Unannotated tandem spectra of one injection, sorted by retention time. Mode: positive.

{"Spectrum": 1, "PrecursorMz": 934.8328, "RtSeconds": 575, "peak_list": [[88.1133, 21], [339.2898, 9], [613.4846, 18], [615.4926, 9], [623.5032, 100], [625.5165, 55], [647.4998, 10], [649.5182, 17], [899.7262, 10], [917.7134, 51]]}

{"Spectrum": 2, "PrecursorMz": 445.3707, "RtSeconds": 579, "peak_list": [[185.1167, 8], [186.1234, 8], [289.2878, 12], [341.0134, 20], [417.3656, 9], [427.3482, 9], [428.3762, 12], [428.3947, 7], [429.0844, 13], [445.3680, 100]]}

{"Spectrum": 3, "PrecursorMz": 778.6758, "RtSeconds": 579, "peak_list": [[473.3252, 6], [481.4221, 14], [505.4212, 6], [507.4326, 5], [519.4378, 6], [561.4846, 8], [575.4976, 8], [743.6140, 33], [761.6267, 6], [778.6812, 100]]}

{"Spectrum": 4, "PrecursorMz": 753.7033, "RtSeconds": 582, "peak_list": [[453.3933, 61], [454.3953, 93], [479.4069, 54], [480.4064, 100], [493.4269, 22], [494.4261, 43], [508.4424, 20], [564.5040, 53], [577.5173, 19], [578.5211, 74]]}

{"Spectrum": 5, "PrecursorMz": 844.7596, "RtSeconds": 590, "peak_list": [[545.4443, 26], [546.4540, 43], [547.4642, 68], [548.4719, 62], [549.4753, 67], [571.4624, 18], [573.4733, 24], [598.4832, 38], [599.4897, 63], [827.6956, 100]]}

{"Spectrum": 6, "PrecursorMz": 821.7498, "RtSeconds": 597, "peak_list": [[521.4473, 64], [522.4532, 95], [523.4620, 100], [524.4645, 80], [547.4620, 54], [548.4655, 67], [575.4933, 56], [576.4984, 66], [604.5270, 50], [804.7009, 54]]}

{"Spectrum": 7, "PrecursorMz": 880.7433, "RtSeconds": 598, "peak_list": [[149.1322, 7], [163.1475, 5], [197.0807, 100], [237.1119, 9], [263.1290, 6], [535.4716, 8], [781.6091, 6], [845.6810, 11], [862.7980, 6], [863.6903, 99]]}

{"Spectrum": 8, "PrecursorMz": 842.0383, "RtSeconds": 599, "peak_list": [[184.0702, 72], [558.5605, 28], [575.4904, 100], [575.5164, 46], [603.5186, 39], [603.5447, 22], [784.5847, 25], [824.7664, 25], [825.6906, 25], [839.0100, 25]]}

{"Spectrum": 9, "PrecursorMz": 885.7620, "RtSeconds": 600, "peak_list": [[59.0632, 14], [588.5027, 1], [849.6901, 1], [868.7272, 2], [882.8517, 2], [882.9265, 1], [885.7534, 100]]}

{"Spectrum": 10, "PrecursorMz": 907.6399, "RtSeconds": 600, "peak_list": [[561.4855, 23], [562.4890, 38], [585.4871, 3], [609.4870, 4], [610.4845, 8], [648.5027, 14], [825.6827, 4], [849.6891, 100], [889.8208, 6], [890.7267, 13]]}

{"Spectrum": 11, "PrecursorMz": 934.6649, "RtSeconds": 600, "peak_list": [[587.5099, 1], [588.5018, 3], [589.5080, 2], [849.6810, 31], [852.7015, 4], [876.7122, 44], [890.6978, 2], [899.7443, 1], [917.7543, 2], [934.6683, 100]]}

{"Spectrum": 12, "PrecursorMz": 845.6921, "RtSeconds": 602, "peak_list": [[546.4575, 54], [547.4694, 49], [548.4730, 82], [549.4854, 64], [550.4883, 100], [572.4730, 68], [574.4880, 66], [576.5037, 35], [600.5043, 80], [828.7115, 89]]}

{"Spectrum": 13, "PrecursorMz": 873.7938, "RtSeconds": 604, "peak_list": [[574.4871, 37], [575.4932, 67], [576.5005, 80], [577.5083, 59], [578.5104, 46], [598.4858, 27], [599.4913, 49], [600.4971, 54], [601.5034, 24], [856.7352, 100]]}

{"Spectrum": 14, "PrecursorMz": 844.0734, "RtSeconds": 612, "peak_list": [[545.4496, 81], [547.4778, 35], [549.4910, 62], [551.4988, 33], [573.4817, 20], [577.5077, 100], [599.4882, 41], [786.5696, 39], [807.7911, 24], [825.7257, 36]]}

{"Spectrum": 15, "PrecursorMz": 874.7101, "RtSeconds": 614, "peak_list": [[574.4891, 49], [575.4961, 75], [576.5030, 99], [577.5062, 92], [599.5012, 36], [600.5038, 85], [601.5071, 86], [602.5200, 35], [603.5225, 40], [857.7459, 100]]}

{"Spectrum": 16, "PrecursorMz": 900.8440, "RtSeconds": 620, "peak_list": [[578.5197, 34], [579.5225, 33], [600.5043, 64], [601.5096, 84], [602.5193, 55], [603.5247, 70], [604.5362, 34], [605.5393, 38], [627.5236, 39], [883.7617, 100]]}

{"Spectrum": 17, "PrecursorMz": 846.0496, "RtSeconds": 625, "peak_list": [[184.0721, 29], [537.4792, 14], [547.4823, 50], [548.4732, 64], [549.4812, 64], [563.5023, 29], [575.5063, 36], [758.5641, 100], [827.7836, 35], [828.7971, 9]]}

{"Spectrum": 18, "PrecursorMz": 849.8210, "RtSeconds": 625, "peak_list": [[549.4840, 36], [550.4868, 58], [551.4985, 47], [552.5013, 69], [575.4986, 68], [576.5018, 100], [577.5138, 22], [578.5173, 40], [603.5305, 10], [604.5336, 25]]}

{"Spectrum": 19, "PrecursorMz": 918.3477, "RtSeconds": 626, "peak_list": [[611.9215, 3], [612.8818, 31], [613.8868, 100], [614.8949, 30], [615.8916, 2], [915.4128, 3], [918.3448, 84]]}

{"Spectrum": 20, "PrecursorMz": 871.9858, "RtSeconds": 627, "peak_list": [[265.2709, 27], [572.5744, 34], [574.4727, 64], [576.5026, 100], [598.5107, 39], [599.5009, 64], [600.5060, 62], [601.5041, 25], [784.6089, 40], [854.7330, 51]]}

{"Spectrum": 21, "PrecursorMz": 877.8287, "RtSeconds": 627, "peak_list": [[575.5013, 15], [576.5054, 52], [577.5088, 93], [578.5145, 100], [579.5233, 80], [580.5269, 60], [602.5208, 50], [603.5244, 92], [604.5276, 83], [860.7649, 33]]}

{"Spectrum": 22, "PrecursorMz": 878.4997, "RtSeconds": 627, "peak_list": [[576.5007, 35], [577.5081, 68], [578.5128, 100], [579.5192, 92], [580.5250, 63], [581.5280, 23], [602.5204, 26], [603.5226, 68], [604.5262, 80], [605.5302, 40]]}

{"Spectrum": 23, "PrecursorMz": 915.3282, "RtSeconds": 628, "peak_list": [[59.0636, 1], [609.8629, 6], [610.8704, 55], [611.8765, 58], [612.8828, 39], [613.8887, 16], [614.8922, 2], [896.8722, 1], [912.4041, 1], [915.3282, 100]]}

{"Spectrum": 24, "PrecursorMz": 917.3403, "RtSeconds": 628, "peak_list": [[610.8730, 1], [610.9258, 1], [611.8767, 17], [612.8821, 92], [613.8888, 68], [614.8931, 10], [914.4119, 2], [917.3395, 100]]}

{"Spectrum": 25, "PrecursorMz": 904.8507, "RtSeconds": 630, "peak_list": [[579.5198, 16], [601.5102, 22], [602.5106, 46], [603.5225, 85], [604.5283, 100], [605.5313, 97], [606.5413, 62], [607.5433, 45], [630.5445, 18], [887.7818, 65]]}

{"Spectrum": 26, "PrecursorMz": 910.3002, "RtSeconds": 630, "peak_list": [[605.8412, 12], [606.8474, 18], [607.8474, 16], [608.8557, 12], [609.8655, 9], [610.8643, 7], [612.8719, 6], [627.5263, 7], [628.5354, 6], [910.2880, 100]]}

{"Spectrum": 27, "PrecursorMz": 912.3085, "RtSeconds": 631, "peak_list": [[591.5286, 23], [607.8499, 13], [608.8584, 17], [609.8601, 15], [610.8700, 13], [611.8746, 8], [613.5154, 6], [894.8495, 40], [895.7799, 6], [912.3093, 100]]}

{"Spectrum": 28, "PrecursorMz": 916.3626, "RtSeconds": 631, "peak_list": [[602.5210, 2], [610.8705, 10], [611.8759, 100], [612.8824, 94], [613.8853, 36], [614.9028, 4], [616.5426, 3], [617.5443, 2], [618.5460, 2], [635.6501, 2]]}

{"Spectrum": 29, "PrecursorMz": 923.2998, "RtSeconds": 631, "peak_list": [[577.5095, 1], [634.8478, 1], [920.3403, 1], [923.2990, 100]]}

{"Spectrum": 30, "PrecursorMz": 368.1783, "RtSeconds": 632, "peak_list": [[88.1136, 100], [89.1164, 36], [90.1186, 4], [102.1256, 5], [148.1163, 6], [159.1126, 9], [161.1294, 5], [172.1171, 4], [259.2363, 6], [286.2576, 5]]}

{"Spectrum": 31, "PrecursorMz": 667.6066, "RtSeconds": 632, "peak_list": [[135.1182, 2], [218.2085, 3], [244.2128, 3], [260.2433, 3], [367.3307, 2], [369.3479, 23], [370.3529, 72], [371.3546, 100], [372.3618, 38], [667.6058, 64]]}

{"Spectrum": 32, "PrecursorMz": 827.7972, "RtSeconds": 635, "peak_list": [[523.4718, 3], [524.4637, 4], [525.4749, 14], [526.4810, 8], [551.4995, 12], [552.5031, 56], [553.5069, 100], [554.5085, 82], [581.5392, 9], [582.5344, 6]]}

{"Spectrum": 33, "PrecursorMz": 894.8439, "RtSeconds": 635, "peak_list": [[88.1129, 16], [551.5110, 2], [552.5045, 4], [577.5110, 5], [578.5047, 3], [578.5266, 6], [612.5958, 1], [834.7751, 5], [859.7012, 2], [894.8337, 100]]}

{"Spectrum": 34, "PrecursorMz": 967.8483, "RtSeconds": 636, "peak_list": [[59.0631, 3], [866.7563, 3], [882.7560, 100], [885.7426, 5], [907.7943, 3], [909.7475, 13], [950.7991, 18], [950.8661, 3], [950.9041, 6], [957.7712, 3]]}

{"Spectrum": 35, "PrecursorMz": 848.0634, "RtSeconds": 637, "peak_list": [[547.4570, 36], [548.4811, 20], [549.4802, 67], [550.4987, 72], [550.5216, 26], [575.4937, 100], [576.5295, 37], [602.5192, 27], [603.5415, 21], [831.4912, 20]]}

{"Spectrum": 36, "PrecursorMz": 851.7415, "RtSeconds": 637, "peak_list": [[549.4846, 6], [550.4890, 10], [551.5010, 50], [552.5036, 73], [577.5156, 68], [578.5189, 100], [579.5325, 3], [580.5343, 5], [606.5511, 7], [834.7604, 4]]}

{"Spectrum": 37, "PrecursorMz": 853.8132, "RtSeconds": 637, "peak_list": [[551.4964, 13], [552.5000, 46], [553.5071, 59], [554.5097, 48], [577.5162, 12], [578.5164, 55], [579.5226, 100], [580.5255, 90], [608.5604, 4], [836.7614, 5]]}

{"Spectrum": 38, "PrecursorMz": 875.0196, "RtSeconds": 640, "peak_list": [[263.2348, 2], [313.2704, 2], [573.4956, 2], [575.4985, 100], [576.4987, 2], [577.5127, 87], [601.5132, 95], [603.5294, 13], [857.7517, 13]]}

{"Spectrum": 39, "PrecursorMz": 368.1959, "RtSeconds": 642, "peak_list": [[88.1129, 100], [89.1188, 79], [134.1060, 27], [145.0971, 30], [179.1773, 29], [203.1843, 20], [215.1765, 18], [229.1939, 19], [243.2094, 19], [287.2607, 47]]}

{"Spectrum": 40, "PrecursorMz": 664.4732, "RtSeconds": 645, "peak_list": [[367.3321, 4], [369.3522, 100], [495.2676, 5], [496.2635, 10], [496.2802, 4], [552.3268, 10], [608.3865, 15], [629.5231, 10], [629.5455, 6], [647.5501, 6]]}

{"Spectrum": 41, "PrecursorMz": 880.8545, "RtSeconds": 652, "peak_list": [[551.4984, 13], [577.5125, 23], [578.5179, 71], [579.5235, 92], [580.5342, 70], [581.5375, 74], [605.5469, 19], [606.5493, 72], [607.5534, 100], [863.7869, 5]]}

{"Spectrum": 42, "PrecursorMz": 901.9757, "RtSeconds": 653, "peak_list": [[578.5198, 4], [600.5056, 5], [601.5113, 40], [602.5155, 100], [603.5307, 28], [604.5314, 47], [627.5416, 4], [883.7562, 4], [884.7737, 22], [884.8687, 11]]}

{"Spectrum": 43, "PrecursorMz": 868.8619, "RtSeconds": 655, "peak_list": [[253.2513, 2], [254.2554, 2], [578.6877, 1], [579.5311, 52], [580.5341, 99], [581.5365, 100], [595.5522, 1], [866.0429, 3]]}

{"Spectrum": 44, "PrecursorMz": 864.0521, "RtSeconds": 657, "peak_list": [[563.5355, 49], [564.5388, 100], [577.5140, 10], [578.5179, 21], [589.5486, 39], [590.5537, 91], [592.5710, 2], [603.5354, 3], [604.5344, 8], [846.7894, 32]]}

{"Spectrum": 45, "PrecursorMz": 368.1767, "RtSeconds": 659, "peak_list": [[88.1135, 100], [89.1161, 45], [90.1201, 5], [96.0897, 1], [102.1367, 1], [199.9682, 5], [215.1903, 2], [322.3178, 3], [333.2748, 2]]}

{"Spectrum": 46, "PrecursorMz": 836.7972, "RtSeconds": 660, "peak_list": [[537.5189, 90], [549.4818, 4], [551.5016, 6], [563.5349, 93], [565.5502, 12], [577.5162, 24], [591.5347, 3], [591.5660, 6], [819.7703, 19], [836.7931, 100]]}

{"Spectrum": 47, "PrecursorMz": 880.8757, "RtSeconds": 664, "peak_list": [[523.4677, 4], [551.4991, 11], [579.5300, 100], [593.5457, 4], [607.5615, 74], [635.5934, 4], [878.0118, 2]]}

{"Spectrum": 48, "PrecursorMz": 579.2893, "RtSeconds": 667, "peak_list": [[301.1396, 100], [579.2905, 20]]}

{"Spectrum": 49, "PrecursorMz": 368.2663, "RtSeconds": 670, "peak_list": [[88.1126, 100], [89.1153, 45], [90.1193, 7], [102.1287, 1], [147.1229, 2], [281.0940, 2], [323.2997, 4], [350.2286, 1], [351.2349, 2], [368.2666, 43]]}

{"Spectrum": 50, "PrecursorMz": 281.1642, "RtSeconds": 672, "peak_list": [[121.0282, 5], [122.0326, 4], [123.0336, 4], [149.0228, 55], [150.0260, 86], [151.0277, 100], [205.0827, 3], [206.0868, 8], [207.0902, 18], [281.1649, 19]]}

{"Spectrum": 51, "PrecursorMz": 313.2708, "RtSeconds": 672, "peak_list": [[65.0433, 3], [91.0544, 69], [105.0262, 6], [149.0227, 100], [205.0836, 22], [229.1557, 7], [269.0361, 5], [281.2475, 6], [296.2212, 7], [313.2677, 8]]}

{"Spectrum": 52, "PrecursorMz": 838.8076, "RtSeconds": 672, "peak_list": [[537.5220, 25], [551.5006, 12], [565.5493, 100], [579.5339, 10], [593.5635, 3], [761.4941, 5], [779.6230, 3], [780.5475, 5], [821.7944, 12], [838.8133, 49]]}

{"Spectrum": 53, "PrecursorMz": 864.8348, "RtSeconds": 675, "peak_list": [[563.5352, 16], [565.5068, 7], [565.5521, 63], [577.5142, 19], [591.5634, 100], [593.5833, 13], [605.5474, 4], [782.5461, 5], [806.5781, 4], [847.8034, 14]]}

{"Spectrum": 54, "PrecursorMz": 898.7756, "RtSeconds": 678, "peak_list": [[575.5064, 1], [577.5159, 3], [599.5001, 11], [600.4871, 1], [601.5165, 13], [603.5219, 3], [625.5220, 1], [863.7439, 1], [881.7520, 7], [898.7741, 100]]}

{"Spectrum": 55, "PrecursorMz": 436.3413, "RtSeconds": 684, "peak_list": [[149.0216, 43], [167.0333, 11], [217.0501, 2], [261.0445, 5], [261.1504, 3], [279.1549, 6], [377.1251, 17], [391.2812, 54], [419.3085, 4], [436.3395, 100]]}

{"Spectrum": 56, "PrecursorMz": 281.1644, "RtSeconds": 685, "peak_list": [[121.0283, 5], [122.0338, 3], [123.0334, 3], [149.0228, 49], [150.0261, 84], [151.0279, 100], [205.0837, 4], [206.0891, 8], [207.0921, 19], [281.1637, 23]]}

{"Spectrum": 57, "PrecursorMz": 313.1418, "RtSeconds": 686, "peak_list": [[91.0548, 71], [105.0274, 6], [149.0234, 100], [187.0313, 8], [205.0877, 43], [222.1222, 4], [239.0671, 5], [269.0349, 17], [296.2180, 17], [313.1443, 68]]}

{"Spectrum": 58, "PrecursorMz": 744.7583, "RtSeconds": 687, "peak_list": [[184.0693, 4], [279.2328, 3], [405.3620, 4], [419.3747, 4], [447.4892, 28], [517.4860, 5], [543.5807, 3], [615.6017, 3], [727.7303, 52], [744.7496, 100]]}

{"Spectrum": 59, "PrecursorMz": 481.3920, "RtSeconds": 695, "peak_list": [[88.1138, 41], [89.1160, 18], [167.9925, 15], [168.9963, 9], [301.1494, 5], [317.1258, 5], [413.2638, 29], [463.2306, 8], [463.2635, 5], [481.3968, 100]]}

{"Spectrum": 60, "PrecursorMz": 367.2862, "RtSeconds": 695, "peak_list": [[88.1133, 100], [89.1165, 35], [280.0968, 1], [301.1396, 1], [322.3098, 3]]}

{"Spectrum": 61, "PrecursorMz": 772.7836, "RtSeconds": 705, "peak_list": [[97.1021, 2], [111.1170, 2], [184.0724, 4], [279.2289, 3], [298.2706, 3], [475.5207, 31], [492.5403, 4], [643.6273, 2], [755.7573, 65], [772.7859, 100]]}

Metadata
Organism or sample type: Homo sapiens
Time: baseline
Clinical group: fatty liver disease (NAFLD)
Material: serum
Method: positive mode QTOF
Treatment: subcutaneous leptin
Project: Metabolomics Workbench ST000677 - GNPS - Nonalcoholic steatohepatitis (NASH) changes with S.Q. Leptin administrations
